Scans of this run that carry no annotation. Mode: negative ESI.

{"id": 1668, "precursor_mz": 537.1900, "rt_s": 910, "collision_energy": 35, "peakList": [[418.0311, 55], [418.9674, 48], [419.8931, 62], [421.1339, 44], [421.9200, 96], [436.2786, 999], [500.9307, 117]]}

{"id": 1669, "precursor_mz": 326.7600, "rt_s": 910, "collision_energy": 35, "peakList": [[146.9734, 54], [201.0891, 79], [208.8748, 98], [210.8939, 177], [257.9445, 58], [266.9741, 787], [268.1761, 270], [268.8334, 999]]}

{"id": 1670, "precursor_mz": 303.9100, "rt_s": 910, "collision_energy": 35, "peakList": [[185.9375, 999], [187.9710, 546], [191.0280, 53], [245.1826, 177], [246.1941, 52], [260.0189, 90], [267.2434, 110], [268.1521, 55]]}

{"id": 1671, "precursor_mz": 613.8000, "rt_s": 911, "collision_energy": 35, "peakList": [[268.8973, 158], [303.9716, 90], [305.9741, 85], [329.2499, 81], [341.2595, 124], [378.1072, 112], [401.9933, 100], [402.9059, 98], [403.8933, 115], [422.2029, 101], [439.0248, 106], [462.2763, 153], [463.0418, 88], [465.2765, 145], [479.2703, 91], [482.8748, 135], [493.9684, 153], [495.2058, 579], [496.0148, 302], [497.1989, 657], [498.1695, 159], [500.7977, 86], [523.1995, 220], [523.9409, 168], [538.1044, 82], [545.1487, 210], [546.0027, 78], [555.1634, 176], [555.8642, 160], [567.1241, 480], [567.8522, 420], [570.0596, 291], [574.9626, 604], [576.0137, 468], [576.8605, 699], [578.0149, 999]]}

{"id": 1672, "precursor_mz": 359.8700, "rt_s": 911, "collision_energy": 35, "peakList": [[128.0419, 69], [146.0984, 171], [168.0012, 156], [186.0300, 356], [186.7859, 75], [190.0752, 399], [191.0553, 43], [208.8196, 341], [230.1344, 137], [234.0213, 41], [242.0816, 131], [243.8989, 876], [247.1402, 69], [248.0712, 352], [269.1396, 45], [291.1666, 124], [291.9688, 190], [299.1208, 73], [300.1987, 152], [302.0591, 999], [314.3194, 70], [315.2874, 76], [315.9759, 55], [317.3706, 44], [324.1225, 173], [341.2276, 170], [342.2161, 152]]}

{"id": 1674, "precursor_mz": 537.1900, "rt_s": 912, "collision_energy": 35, "peakList": [[418.1891, 63], [421.9027, 81], [436.1920, 999], [477.3172, 48], [501.0801, 91], [501.8887, 40]]}

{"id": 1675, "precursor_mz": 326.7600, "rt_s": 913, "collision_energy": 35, "peakList": [[146.8093, 50], [175.9496, 41], [201.0554, 148], [208.2210, 42], [208.8363, 135], [210.9018, 215], [259.0053, 51], [266.9958, 999], [281.0158, 56], [289.2178, 49], [290.8284, 60]]}

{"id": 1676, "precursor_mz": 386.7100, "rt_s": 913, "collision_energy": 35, "peakList": [[218.1381, 42], [260.0208, 49], [266.9194, 132], [268.8902, 999], [270.7910, 940], [274.0730, 45], [296.1083, 48], [317.9825, 58], [319.0730, 86], [324.0706, 108], [328.1784, 140], [339.9367, 57], [341.0422, 59], [349.9291, 145], [351.0999, 119], [367.9601, 61]]}

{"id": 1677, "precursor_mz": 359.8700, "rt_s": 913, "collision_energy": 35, "peakList": [[128.0055, 79], [129.0822, 43], [145.9841, 145], [146.9604, 61], [150.8438, 96], [154.1297, 49], [167.9594, 243], [185.9003, 306], [187.9665, 40], [189.0161, 49], [190.1758, 308], [191.1527, 58], [208.9392, 480], [240.1976, 91], [240.9501, 91], [242.0945, 134], [243.9985, 691], [247.0541, 44], [248.0381, 263], [291.0139, 69], [292.0124, 261], [299.3199, 67], [300.0992, 311], [301.8506, 999], [316.2521, 70], [321.0814, 59], [324.2493, 151], [340.3983, 72], [341.2029, 48], [342.1242, 70]]}

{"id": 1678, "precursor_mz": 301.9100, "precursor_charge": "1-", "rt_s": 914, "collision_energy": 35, "peakList": [[185.9795, 999], [189.9996, 168], [256.0282, 44], [258.1167, 45], [284.0973, 46]]}

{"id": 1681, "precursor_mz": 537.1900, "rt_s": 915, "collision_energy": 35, "peakList": [[376.3112, 44], [418.1987, 71], [419.7210, 56], [421.9097, 73], [436.1497, 999], [499.0674, 42], [519.0164, 43]]}

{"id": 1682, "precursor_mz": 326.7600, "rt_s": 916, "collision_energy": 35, "peakList": [[146.9796, 44], [176.1475, 57], [201.0223, 226], [208.9124, 135], [214.7615, 55], [257.9800, 70], [267.0597, 840], [268.2308, 506], [268.9511, 999], [289.1590, 42]]}

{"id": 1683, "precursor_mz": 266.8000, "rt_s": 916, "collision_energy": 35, "peakList": [[92.9075, 62], [127.9643, 61], [148.8836, 58], [150.9220, 143], [208.8169, 872], [223.1922, 269], [231.2392, 42], [249.2008, 999]]}

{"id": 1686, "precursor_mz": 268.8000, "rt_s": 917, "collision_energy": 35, "peakList": [[94.8552, 61], [150.8313, 85], [152.8499, 154], [201.0602, 95], [208.9485, 226], [210.8744, 999], [250.1706, 143]]}

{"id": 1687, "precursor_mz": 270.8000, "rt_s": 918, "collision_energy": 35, "peakList": [[92.8981, 129], [150.9616, 161], [152.8808, 999], [154.8649, 530], [166.9297, 95], [190.8593, 51], [203.0538, 195], [209.0088, 42], [226.1244, 98], [227.1063, 103], [233.9833, 64], [234.9890, 926], [251.9787, 105], [253.1987, 92]]}

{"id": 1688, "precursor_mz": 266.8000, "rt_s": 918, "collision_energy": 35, "peakList": [[127.9854, 62], [148.9645, 49], [150.8212, 167], [208.8778, 567], [223.0815, 241], [249.1641, 999]]}

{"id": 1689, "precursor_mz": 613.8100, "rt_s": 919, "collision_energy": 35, "peakList": [[269.0271, 72], [270.7702, 118], [288.2094, 153], [322.9963, 99], [328.7476, 83], [341.0629, 77], [341.7713, 61], [362.0569, 113], [404.7531, 61], [442.9238, 95], [444.2946, 75], [449.0994, 100], [461.6768, 148], [463.8463, 90], [478.0872, 249], [481.7964, 389], [484.9642, 210], [485.9766, 88], [488.2758, 64], [495.9427, 238], [496.8017, 380], [497.7430, 257], [498.5220, 334], [523.1509, 66], [524.0841, 79], [544.7668, 168], [545.9342, 144], [553.8639, 118], [567.0331, 758], [567.8916, 999], [575.0262, 176], [576.1992, 69], [577.0582, 493], [578.1514, 809], [594.6002, 127], [596.3221, 183]]}

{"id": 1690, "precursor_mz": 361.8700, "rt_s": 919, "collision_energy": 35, "peakList": [[127.9647, 63], [185.9436, 448], [188.1786, 57], [210.8015, 672], [226.1443, 48], [230.0892, 55], [236.1508, 43], [241.8093, 41], [243.9981, 841], [249.1429, 46], [250.1196, 63], [294.0585, 146], [301.8883, 225], [303.8648, 999], [315.3155, 59], [317.1300, 74], [322.9643, 74], [325.1890, 57], [343.9545, 61]]}

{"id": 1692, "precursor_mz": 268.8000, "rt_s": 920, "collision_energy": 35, "peakList": [[150.8480, 138], [201.0627, 105], [208.8275, 280], [210.8593, 999], [224.0943, 55], [250.1543, 220]]}

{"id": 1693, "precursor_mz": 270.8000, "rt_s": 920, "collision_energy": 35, "peakList": [[154.9096, 163], [210.8279, 719], [212.0069, 50], [212.8300, 999], [235.0050, 209]]}

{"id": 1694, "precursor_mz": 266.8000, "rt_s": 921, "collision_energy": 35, "peakList": [[127.9281, 44], [150.9101, 119], [208.9185, 601], [223.1781, 260], [249.1732, 999]]}

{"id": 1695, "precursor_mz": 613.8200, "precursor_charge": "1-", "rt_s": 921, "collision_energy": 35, "peakList": [[268.9493, 125], [303.9247, 44], [331.9737, 74], [356.0782, 53], [360.4176, 164], [442.7277, 44], [444.7141, 116], [462.4483, 365], [467.8691, 74], [477.0881, 126], [479.0096, 53], [487.9220, 99], [495.9759, 63], [497.0112, 59], [498.2892, 177], [509.1312, 56], [523.1666, 189], [524.4791, 93], [537.9401, 101], [539.6966, 281], [545.9396, 49], [555.7036, 235], [566.9982, 362], [568.0103, 409], [577.0115, 284], [578.1344, 999]]}

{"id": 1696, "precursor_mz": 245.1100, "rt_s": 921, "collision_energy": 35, "peakList": [[92.8730, 45], [127.9102, 999], [153.0097, 177], [187.0196, 86], [209.1507, 105], [227.1533, 333]]}

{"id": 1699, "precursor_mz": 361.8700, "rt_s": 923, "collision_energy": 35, "peakList": [[152.9882, 65], [185.9628, 339], [188.0777, 130], [210.8227, 629], [229.8967, 69], [240.0952, 44], [244.1000, 483], [246.0721, 388], [250.2434, 91], [293.0706, 116], [294.0902, 243], [301.8436, 525], [303.0643, 160], [304.0431, 999], [315.1329, 215], [316.2723, 162], [317.2734, 74], [324.2173, 62], [324.9924, 47], [326.1370, 120], [343.1021, 41]]}

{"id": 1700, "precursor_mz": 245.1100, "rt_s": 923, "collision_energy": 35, "peakList": [[127.9720, 999], [153.0051, 197], [187.0577, 53], [208.9444, 73], [227.0356, 314]]}

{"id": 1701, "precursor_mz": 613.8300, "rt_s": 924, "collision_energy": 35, "peakList": [[266.8988, 66], [270.8440, 114], [326.7441, 167], [334.8691, 53], [361.9587, 67], [384.9691, 53], [388.9553, 55], [423.2780, 134], [434.1833, 59], [439.3232, 166], [440.1053, 91], [442.0977, 62], [477.0629, 78], [477.9761, 73], [479.4564, 219], [480.0882, 77], [481.7484, 78], [493.6741, 113], [494.9823, 236], [496.1053, 220], [497.1362, 113], [497.9955, 298], [500.3164, 90], [521.0569, 62], [539.8819, 80], [545.1224, 107], [545.9570, 64], [547.7772, 66], [548.4779, 80], [554.6973, 106], [556.0217, 174], [557.3083, 124], [567.2301, 398], [567.9856, 346], [576.9522, 485], [578.0876, 999]]}

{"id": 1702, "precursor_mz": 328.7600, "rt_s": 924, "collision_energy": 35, "peakList": [[94.8769, 68], [149.0446, 54], [176.0493, 43], [200.9710, 124], [203.0386, 68], [210.8686, 125], [212.0721, 74], [212.9767, 146], [217.0368, 63], [260.1562, 64], [268.2168, 239], [268.8923, 437], [270.8322, 999], [282.3119, 66], [292.9036, 101], [311.3028, 53]]}

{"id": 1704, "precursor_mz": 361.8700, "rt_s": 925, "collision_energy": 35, "peakList": [[185.9931, 486], [188.1193, 167], [210.8911, 999], [212.0578, 48], [228.2754, 45], [228.9919, 81], [243.9876, 963], [246.0029, 950], [247.0352, 54], [249.9076, 57], [286.1411, 60], [293.1321, 98], [294.1118, 236], [301.9194, 517], [303.2936, 262], [303.9972, 984], [314.7855, 72], [316.1517, 121], [317.1399, 119], [325.2103, 95], [326.0443, 95]]}

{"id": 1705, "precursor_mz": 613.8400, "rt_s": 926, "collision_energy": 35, "peakList": [[298.1782, 60], [301.7521, 57], [359.8212, 165], [364.0927, 49], [443.2324, 52], [463.1053, 81], [463.7804, 55], [477.8354, 66], [482.0429, 61], [484.0536, 67], [485.4417, 76], [494.0208, 60], [494.8306, 228], [495.9203, 167], [497.0022, 397], [497.9982, 156], [500.3742, 59], [501.4283, 90], [512.0474, 85], [523.4235, 74], [524.1065, 75], [539.5517, 71], [545.1061, 165], [546.0581, 372], [548.6727, 68], [554.2258, 113], [555.9039, 446], [567.1954, 836], [567.8741, 999], [569.8853, 68], [574.7321, 241], [575.7976, 93], [576.9797, 448], [577.8986, 795], [578.5082, 221], [595.8007, 64]]}

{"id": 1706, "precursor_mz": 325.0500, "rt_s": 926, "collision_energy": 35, "peakList": [[208.9024, 52], [267.0198, 999]]}

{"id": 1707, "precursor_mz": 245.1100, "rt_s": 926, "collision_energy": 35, "peakList": [[127.9532, 999], [152.9966, 188], [187.0492, 59], [203.0476, 42], [209.0403, 103], [227.1580, 369]]}

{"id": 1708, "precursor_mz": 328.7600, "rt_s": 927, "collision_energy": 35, "peakList": [[200.9695, 73], [203.0052, 60], [210.9029, 107], [212.1505, 68], [212.9306, 60], [217.1549, 115], [260.9763, 66], [268.9925, 251], [270.7769, 999], [282.9262, 58], [284.1100, 40], [293.0015, 52], [311.0117, 59]]}

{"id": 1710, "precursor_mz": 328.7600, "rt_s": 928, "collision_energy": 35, "peakList": [[201.0912, 93], [203.0235, 73], [208.8957, 66], [210.8895, 104], [212.0843, 63], [212.9696, 132], [217.2066, 82], [224.8476, 50], [260.0737, 71], [261.0346, 88], [268.6990, 512], [270.8151, 999], [283.1372, 41], [284.2136, 47], [292.9503, 84], [311.1976, 55]]}

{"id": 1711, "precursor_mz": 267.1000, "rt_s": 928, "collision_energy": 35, "peakList": [[127.9946, 55], [148.9967, 48], [150.8080, 133], [198.9990, 54], [208.8542, 582], [223.0543, 236], [249.1809, 999]]}

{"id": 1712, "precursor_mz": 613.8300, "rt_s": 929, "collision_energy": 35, "peakList": [[204.1199, 116], [328.7900, 88], [363.9269, 95], [377.7968, 82], [381.7193, 80], [399.9852, 133], [404.0184, 91], [428.9813, 100], [442.9472, 219], [465.0485, 162], [471.0073, 107], [476.8893, 224], [481.8542, 276], [483.0331, 281], [485.7142, 79], [494.4077, 400], [495.8606, 509], [497.0073, 431], [498.0192, 157], [500.9513, 181], [501.7543, 161], [513.2399, 173], [523.0228, 121], [539.9810, 139], [544.8934, 91], [545.8242, 86], [552.7188, 169], [554.6153, 328], [555.9930, 269], [565.9106, 80], [566.9421, 693], [567.9937, 716], [575.0923, 87], [575.8681, 227], [576.9180, 480], [578.2321, 999]]}

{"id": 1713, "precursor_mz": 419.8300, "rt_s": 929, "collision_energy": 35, "peakList": [[185.9836, 74], [210.9564, 64], [216.0192, 52], [240.1147, 148], [247.9857, 73], [266.9878, 40], [268.8794, 999], [272.9094, 76], [287.9764, 41], [302.0161, 174], [302.8654, 93], [304.0162, 323], [307.0891, 72], [351.0701, 167], [352.0543, 227], [359.0023, 85], [360.2155, 71], [361.1069, 93], [361.9006, 256], [373.0605, 136], [374.0181, 121], [381.2400, 78], [382.1520, 49], [383.1848, 41], [384.1442, 125]]}

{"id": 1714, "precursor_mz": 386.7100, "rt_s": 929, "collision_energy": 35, "peakList": [[203.1667, 48], [213.0060, 46], [266.8654, 82], [268.1666, 181], [268.8413, 999], [270.2904, 183], [270.9210, 831], [274.0895, 87], [274.9936, 40], [302.1142, 62], [317.9795, 90], [319.0859, 251], [324.1750, 74], [326.0868, 48], [328.0915, 69], [328.8891, 48], [340.0161, 80], [341.2280, 93], [342.1205, 49], [349.1340, 93], [350.1398, 213], [351.0400, 219], [367.9405, 42]]}

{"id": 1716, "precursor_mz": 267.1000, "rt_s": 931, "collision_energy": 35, "peakList": [[128.0177, 59], [150.9177, 81], [208.9077, 472], [223.0654, 179], [231.1152, 53], [249.1060, 999]]}

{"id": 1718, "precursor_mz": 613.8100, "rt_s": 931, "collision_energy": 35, "peakList": [[268.8926, 92], [319.3346, 125], [345.7450, 72], [442.3535, 86], [445.4298, 89], [463.1838, 94], [477.8348, 230], [482.0062, 150], [485.1648, 67], [486.8253, 185], [493.9997, 86], [495.1078, 279], [496.0444, 319], [496.9643, 262], [497.8853, 226], [500.7999, 139], [512.5916, 178], [523.0649, 318], [524.0864, 92], [524.9855, 68], [538.1458, 109], [539.1651, 68], [539.9985, 252], [544.7642, 299], [545.9661, 216], [547.7822, 119], [554.7408, 224], [555.8485, 64], [566.9136, 280], [567.7839, 999], [574.7277, 69], [575.9885, 210], [577.0408, 88], [578.0049, 655], [578.6111, 124], [595.8171, 96]]}

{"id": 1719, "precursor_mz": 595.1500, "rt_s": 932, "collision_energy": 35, "peakList": [[398.1741, 130], [434.1832, 157], [464.0547, 50], [476.8962, 106], [478.8315, 81], [479.8077, 77], [494.1478, 999], [526.8911, 53], [527.7454, 51], [537.0991, 161], [548.7729, 215], [559.0885, 95]]}

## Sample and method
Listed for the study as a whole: food metagenome, blank sample
MS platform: LTQ-FT (Thermo Fisher Scientific)
Run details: food: Cheese (Parmesan); organism: food metagenome
Dataset: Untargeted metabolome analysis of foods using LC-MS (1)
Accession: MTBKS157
